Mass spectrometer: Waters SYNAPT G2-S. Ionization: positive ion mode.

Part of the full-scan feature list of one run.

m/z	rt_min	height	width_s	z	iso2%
126.092	1.93	1.3e5	24	-	-
151.039	1.93	7.4e4	21	-	-
247.129	1.93	5.3e4	24	-	-
132.102	1.93	4.1e4	12	-	-
289.089	1.93	3.3e4	12	-	-
201.124	1.93	2.8e4	16	-	-
283.128	1.93	1.4e4	12	-	-
255.134	1.93	1.2e4	16	-	-
314.159	1.93	1.1e4	24	-	-
197.092	1.93	1.1e4	17	-	-
265.118	1.93	1.0e4	16	-	-
229.118	1.93	8.8e3	21	-	-
123.045	1.93	8.4e3	21	-	-
223.096	1.93	8.1e3	29	-	-
255.085	1.93	8.0e3	29	-	-
198.113	1.93	6.7e3	12	-	-
209.129	1.93	6.2e3	17	-	-
116.071	1.93	5.7e3	46	-	-
238.107	1.93	5.5e3	29	-	-
164.071	1.93	5.2e3	33	-	-
237.124	1.93	5.2e3	12	-	-
183.113	1.93	4.3e3	16	-	-
250.109	1.93	3.6e3	21	-	-
154.087	1.93	3.5e3	24	-	-
367.100	1.93	3.3e3	21	-	-
155.070	1.93	3.2e3	29	-	-
188.071	1.99	1.9e5	21	-	-
316.176	1.99	1.2e5	12	-	-
146.060	1.99	8.3e4	17	-	-
333.116	1.99	7.3e4	21	-	-
385.146	1.99	4.9e4	21	1	-
399.126	1.99	4.1e4	17	1	-
121.029	1.99	4.1e4	21	-	-
302.196	1.99	3.4e4	17	1	-
144.081	1.99	2.7e4	34	-	-
118.065	1.99	2.6e4	17	-	-
205.097	1.99	2.4e4	21	-	-
235.108	1.99	1.9e4	17	-	-
281.149	1.99	1.8e4	12	-	-
213.124	1.99	1.1e4	12	-	-
387.161	1.99	8.0e3	21	-	-
134.060	1.99	7.6e3	21	-	-
245.099	1.99	7.5e3	21	-	-
190.086	1.99	7.0e3	21	-	-
196.097	1.99	6.9e3	26	-	-
143.072	1.99	6.9e3	24	-	-
195.065	1.99	6.9e3	24	-	-
344.207	1.99	6.3e3	17	-	-
326.160	1.99	6.2e3	24	-	-
132.081	1.99	6.0e3	26	-	-
423.089	1.99	5.3e3	37	-	-
211.108	1.99	5.3e3	26	-	-
176.071	1.99	5.1e3	24	-	-
128.071	1.99	4.1e3	26	-	-
195.113	1.99	4.1e3	29	-	-
269.150	1.99	4.1e3	37	-	-
181.048	1.99	3.8e3	29	-	-
139.039	1.99	3.8e3	24	-	-
160.076	1.99	3.7e3	29	-	-
257.099	1.99	3.2e3	29	-	-
262.109	1.99	3.2e3	29	-	-
326.089	1.99	3.2e3	16	-	-
319.136	2.05	1.3e5	21	-	-
190.050	2.05	6.7e4	17	-	-
317.121	2.05	4.3e4	12	-	-
162.055	2.05	3.8e4	16	-	-
338.088	2.05	3.1e4	26	-	-
288.180	2.05	2.7e4	21	-	-
427.193	2.05	2.2e4	12	-	-
153.055	2.05	1.9e4	21	-	-
125.060	2.05	9.5e3	21	-	-
439.157	2.05	8.7e3	29	-	-
261.125	2.05	6.9e3	21	-	-
227.126	2.05	6.8e3	16	-	-
134.097	2.05	6.6e3	38	-	-
427.157	2.05	6.0e3	26	-	-
325.126	2.05	5.7e3	24	-	-
252.086	2.05	5.3e3	21	-	-
411.126	2.05	5.3e3	24	-	-
169.134	2.05	5.0e3	24	-	-
425.142	2.05	4.8e3	21	-	-
409.110	2.05	4.3e3	24	1	-
236.092	2.05	3.9e3	29	-	-
371.094	2.05	3.8e3	26	-	-
151.076	2.05	3.3e3	34	-	-
194.081	2.05	3.0e3	24	-	-
441.173	2.05	3.0e3	24	-	-
215.090	2.05	2.9e3	34	-	-
249.074	2.05	2.7e3	45	-	-
197.129	2.13	3.7e4	13	-	-
383.131	2.13	2.6e4	17	1	-
393.078	2.13	1.3e4	21	-	-
241.106	2.13	1.2e4	26	-	-
147.044	2.13	1.2e4	26	-	-
239.089	2.13	1.2e4	21	-	-
263.139	2.13	9.1e3	29	-	-
423.127	2.13	7.4e3	13	-	-
231.064	2.13	7.2e3	38	-	-
210.113	2.13	6.5e3	29	-	-
327.141	2.13	6.5e3	24	-	-
403.156	2.13	5.4e3	21	-	-
212.091	2.13	5.1e3	29	-	-
163.076	2.13	3.9e3	46	-	-
463.129	2.13	3.4e3	22	-	-
165.055	2.13	3.4e3	45	-	-
181.086	2.13	3.2e3	24	-	-
193.049	2.13	2.9e3	46	-	-
109.065	2.13	2.8e3	26	-	-
165.091	2.13	2.8e3	62	-	-
395.094	2.19	9.2e4	17	-	-
219.063	2.19	2.5e4	17	-	-
340.175	2.19	2.3e4	17	-	-
179.071	2.19	1.9e4	17	-	-
137.060	2.19	1.8e4	17	-	-
192.066	2.19	1.1e4	21	-	-
263.102	2.19	1.0e4	13	-	-
371.167	2.19	1.0e4	24	-	-
192.104	2.19	9.3e3	17	-	-
401.141	2.19	8.7e3	42	-	-
342.191	2.19	7.8e3	24	-	-
379.098	2.19	5.1e3	22	-	-
425.105	2.19	4.8e3	38	-	-
119.049	2.19	4.5e3	46	-	-
437.141	2.19	4.4e3	21	-	-
225.073	2.19	4.4e3	46	-	-
161.096	2.19	3.4e3	24	-	-
276.084	2.19	3.1e3	24	-	-
287.100	2.27	1.5e6	13	-	-
130.050	2.27	1.5e6	13	1	-
265.118	2.27	9.6e5	13	-	-
248.092	2.27	2.7e5	13	-	-
136.076	2.27	2.0e5	13	-	-
129.066	2.27	2.0e5	13	-	-
247.108	2.27	1.6e5	17	-	-
147.077	2.27	1.0e5	13	-	-
220.097	2.27	3.0e4	13	-	-
243.134	2.27	2.8e4	17	-	-
267.122	2.27	1.3e4	33	-	-
300.181	2.27	1.2e4	17	-	-
421.110	2.27	7.4e3	17	-	-
174.055	2.27	6.5e3	21	-	-
330.191	2.27	6.3e3	17	-	-
226.108	2.27	5.6e3	29	-	-
202.087	2.27	5.3e3	17	-	-
118.065	2.33	4.7e5	17	-	-
177.055	2.33	1.1e5	12	1	-
145.029	2.33	5.6e4	17	-	-
123.044	2.33	2.4e4	17	-	-
397.110	2.33	1.0e4	17	-	-
180.066	2.33	9.9e3	17	-	-
149.060	2.33	9.6e3	38	-	-
152.071	2.33	7.7e3	36	-	-
309.084	2.33	4.9e3	16	-	-
353.084	2.33	4.6e3	62	-	-
130.066	2.42	5.3e4	21	1	-
391.099	2.42	1.1e4	33	-	-
223.095	2.42	9.2e3	16	-	-
326.196	2.42	7.5e3	20	-	-
425.177	2.42	7.5e3	29	-	-
443.188	2.42	6.9e3	29	-	-
209.080	2.42	6.0e3	36	-	-
318.227	2.42	5.5e3	12	-	-
393.114	2.42	4.3e3	24	-	-
139.075	2.42	4.0e3	38	-	-
385.111	2.42	2.8e3	41	-	-
302.196	2.47	1.3e5	17	1	-
283.115	2.47	1.1e5	20	-	-
350.087	2.47	8.5e3	20	-	-
146.060	2.47	7.6e3	17	-	-
423.162	2.47	7.4e3	29	1	-
428.193	2.47	7.2e3	34	-	-
469.203	2.47	5.0e3	25	-	-
107.049	2.47	4.5e3	37	-	-
304.118	2.47	4.3e3	25	-	-
470.203	2.47	3.6e3	25	-	-
311.147	2.47	3.5e3	42	-	-
305.100	2.47	2.8e3	17	-	-
381.116	2.53	2.3e4	16	1	-
239.089	2.53	2.2e4	16	-	-
367.136	2.53	1.7e4	16	-	-
235.131	2.53	1.5e4	16	-	-
269.136	2.53	9.5e3	16	-	-
135.117	2.53	6.5e3	12	-	-
205.085	2.53	5.3e3	50	-	-
196.095	2.53	5.0e3	24	-	-
191.106	2.53	4.7e3	16	-	-
260.185	2.53	4.6e3	17	-	-
433.147	2.53	4.1e3	16	-	-
345.153	2.53	3.8e3	17	-	-
335.073	2.53	3.3e3	16	-	-
309.131	2.53	3.1e3	37	-	-
369.151	2.61	2.1e5	17	-	-
225.110	2.61	1.5e5	17	-	-
374.084	2.61	3.7e4	17	-	-
130.050	2.61	3.4e4	17	-	-
135.044	2.61	3.2e4	20	-	-
328.212	2.61	2.7e4	17	1	-
344.206	2.61	1.3e4	37	1	-
193.121	2.61	9.3e3	17	-	-
334.092	2.61	7.0e3	13	-	-
149.096	2.61	6.0e3	17	-	-
250.106	2.61	5.9e3	29	-	-
373.147	2.61	4.4e3	20	-	-
377.084	2.61	4.3e3	24	-	-
107.086	2.61	4.2e3	17	-	-
251.126	2.61	3.5e3	32	-	-
242.080	2.61	3.0e3	24	-	-
241.105	2.67	6.2e4	29	-	-
288.084	2.67	5.1e4	20	1	-
211.144	2.67	2.4e4	25	-	-
330.227	2.67	2.0e4	24	-	-
387.126	2.67	1.1e4	17	-	-
266.103	2.67	7.1e3	25	-	-
357.116	2.67	4.0e3	34	-	-
211.095	2.67	3.9e3	22	-	-
119.086	2.67	3.5e3	46	-	-
137.096	2.67	2.8e3	41	-	-
235.169	2.76	6.1e4	25	-	-
451.193	2.76	3.2e4	17	1	-
237.074	2.76	2.1e4	12	-	-
177.127	2.76	1.7e4	12	-	-
411.200	2.76	1.2e4	13	-	-
429.211	2.76	1.1e4	24	1	-
105.034	2.76	8.5e3	17	-	-
294.170	2.76	7.7e3	22	-	-
176.071	2.76	3.9e3	37	-	-
232.986	2.81	6.4e4	12	-	-
148.076	2.81	2.7e4	17	-	-
267.995	2.81	7.9e3	12	-	-
151.076	2.81	7.9e3	17	-	-
193.086	2.81	6.7e3	20	-	-
285.185	2.81	5.0e3	25	-	-
397.110	2.89	1.1e4	20	-	-
137.060	2.89	9.4e3	15	-	-
175.148	2.89	6.9e3	29	-	-
427.193	2.89	6.3e3	12	-	-
133.102	2.89	4.8e3	25	-	-
279.132	2.95	1.8e5	12	-	-
399.126	2.95	4.0e4	17	1	-
208.095	2.95	2.1e4	17	-	-
223.095	2.95	1.6e4	17	-	-
221.079	2.95	1.0e4	17	-	-
316.212	2.95	9.5e3	24	-	-
471.219	2.95	7.5e3	17	-	-
227.126	2.95	5.0e3	20	-	-
307.116	2.95	4.5e3	17	-	-
281.136	2.95	3.0e3	37	-	-
239.089	3.01	3.5e4	20	-	-
451.193	3.01	1.6e4	15	-	-
483.147	3.01	1.5e4	20	-	-
433.236	3.01	1.4e4	29	-	-
217.159	3.01	9.4e3	20	-	-
197.081	3.01	6.7e3	20	-	-
207.100	3.01	6.3e3	32	-	-
367.136	3.01	5.0e3	52	-	-
311.147	3.01	4.8e3	24	-	-
396.168	3.01	3.1e3	12	-	-
235.096	3.01	2.8e3	32	-	-
521.234	3.09	1.6e4	29	-	-
345.151	3.09	1.1e4	17	-	-
291.131	3.09	7.4e3	24	-	-
265.105	3.09	5.9e3	45	-	-
304.155	3.09	5.7e3	20	-	-
399.165	3.09	3.7e3	28	-	-
323.157	3.09	3.5e3	25	-	-
469.168	3.09	3.2e3	15	-	-
421.147	3.09	3.2e3	42	-	-
384.134	3.09	3.0e3	37	-	-
286.109	3.09	2.9e3	20	-	-
272.186	3.15	6.9e4	17	-	-
191.071	3.15	6.3e4	20	-	-
330.228	3.15	2.7e4	17	1	-
163.076	3.15	6.2e3	17	-	-
365.121	3.15	6.1e3	21	-	-
260.091	3.15	2.9e3	20	-	-
284.186	3.23	2.2e4	17	-	-
387.162	3.23	9.3e3	13	-	-
463.157	3.23	8.5e3	21	-	-
327.104	3.23	7.0e3	21	-	-
225.110	3.23	6.3e3	25	-	-
248.090	3.23	3.7e3	20	-	-
427.157	3.29	1.2e4	17	1	-
188.071	3.29	4.8e3	17	-	-
130.065	3.29	4.5e3	13	-	-
471.219	3.29	4.1e3	37	-	-
253.105	3.29	3.7e3	17	-	-
345.152	3.37	1.2e4	15	-	-
346.222	3.37	6.3e3	20	-	-
409.146	3.37	3.7e3	24	-	-
287.147	3.37	3.0e3	15	-	-
449.179	3.37	2.9e3	33	1	-
332.243	3.43	2.6e4	15	-	-
135.044	3.43	9.4e3	25	-	-
451.193	3.43	6.8e3	17	-	-
235.168	3.43	4.4e3	17	-	-
239.127	3.43	4.0e3	20	-	-
455.224	3.43	3.9e3	15	-	-
469.178	3.43	3.2e3	25	-	-
429.185	3.43	3.2e3	20	-	-
411.199	3.49	1.5e4	12	-	-
462.233	3.49	9.6e3	20	1	-
337.089	3.49	7.8e3	37	-	-
181.086	3.49	7.4e3	24	-	-
237.044	3.49	4.3e3	15	-	-
135.081	3.49	4.3e3	15	-	-
304.157	3.49	4.0e3	28	-	-
316.212	3.49	3.1e3	20	-	-
385.146	3.57	1.2e4	45	-	-
358.223	3.57	1.0e4	41	-	-
302.196	3.57	9.6e3	20	-	-
115.055	3.57	8.6e3	13	-	-
225.110	3.57	7.9e3	17	-	-
344.243	3.57	7.1e3	13	-	-
379.100	3.57	2.9e3	17	-	-
369.152	3.62	4.2e4	17	1	-
359.132	3.62	9.7e3	21	-	-
267.121	3.62	9.0e3	17	-	-
193.062	3.62	5.4e3	32	-	-
231.136	3.62	4.1e3	17	-	-
305.186	3.62	3.5e3	17	-	-
326.196	3.62	3.4e3	57	-	-
383.131	3.70	5.6e4	13	1	-
130.066	3.70	3.9e4	17	-	-
483.146	3.70	2.8e4	24	1	-
207.101	3.70	8.6e3	13	-	-
274.202	3.70	4.9e3	17	-	-
307.115	3.70	4.8e3	17	-	-
497.126	3.70	4.1e3	25	-	-
249.111	3.70	3.7e3	28	1	-
449.141	3.76	2.5e4	17	-	-
481.131	3.76	9.8e3	12	-	-
233.118	3.76	5.3e3	13	-	-
131.050	3.84	2.5e4	17	-	-
103.055	3.84	1.5e4	12	-	-
425.143	3.84	7.3e3	20	-	-
425.178	3.84	4.5e3	15	-	-
407.132	3.84	3.7e3	20	-	-
269.136	3.84	3.5e3	17	-	-
343.137	3.84	2.8e3	15	-	-
273.076	3.90	1.7e4	15	-	-
423.126	3.90	2.8e3	32	-	-
471.182	4.04	4.2e3	17	-	-
399.162	4.04	2.9e3	17	-	-
161.060	4.10	1.1e4	21	-	-
265.105	4.10	8.8e3	20	1	-
328.211	4.10	7.4e3	20	1	-
364.060	4.10	6.1e3	20	-	-
451.193	4.10	6.0e3	28	-	-
133.065	4.10	4.8e3	17	-	-
227.060	4.18	6.2e3	17	-	-
211.094	4.18	5.0e3	12	-	-
409.146	4.18	4.1e3	17	-	-
233.076	4.18	2.8e3	12	-	-
285.185	4.23	6.9e3	17	-	-
369.151	4.31	1.3e6	12	1	2
293.147	4.31	9.6e5	15	1	1
271.165	4.31	3.1e5	12	1	-
311.149	4.31	8.2e4	15	1	-
746.242	4.31	6.2e4	20	-	-
130.050	4.31	5.5e4	15	1	-
254.139	4.31	3.7e4	12	-	-
125.096	4.31	2.9e4	15	-	-
129.066	4.31	2.9e4	15	-	-
147.077	4.31	2.8e4	15	-	-
385.121	4.31	2.3e4	37	-	-
135.117	4.31	2.1e4	15	1	-
265.143	4.31	2.1e4	15	-	-
193.120	4.31	1.7e4	15	-	-
107.086	4.31	1.6e4	15	-	-
153.128	4.31	1.3e4	40	-	-
247.133	4.31	1.1e4	15	-	-
275.127	4.31	8.8e3	15	-	-
253.154	4.31	8.6e3	24	-	-
283.154	4.31	8.2e3	33	-	-
401.087	4.31	7.0e3	25	1	-
329.159	4.31	6.3e3	20	-	-
231.138	4.31	4.1e3	28	-	-
249.149	4.31	4.1e3	32	-	-
385.146	4.31	4.1e3	28	-	-
229.123	4.31	4.0e3	12	-	-
118.065	4.31	3.9e3	15	-	-
354.227	4.31	3.5e3	15	-	-
257.117	4.31	3.3e3	45	-	-
105.070	4.31	3.2e3	15	-	-
163.112	4.31	3.1e3	37	-	-
409.183	4.31	2.8e3	24	-	-
429.173	4.37	1.1e5	17	1	-
509.162	4.37	1.9e4	12	-	-
286.201	4.37	8.4e3	12	-	-
315.129	4.37	8.1e3	15	-	-
223.073	4.37	7.2e3	20	-	-
253.142	4.37	5.0e3	37	-	-
149.133	4.37	4.6e3	17	-	-
355.173	4.37	4.3e3	24	-	-
469.204	4.37	4.1e3	25	-	-
267.121	4.37	4.1e3	25	-	-
449.140	4.37	3.9e3	33	-	-
290.139	4.37	3.5e3	12	-	-
370.082	4.37	3.4e3	24	-	-
451.155	4.37	3.0e3	20	-	-
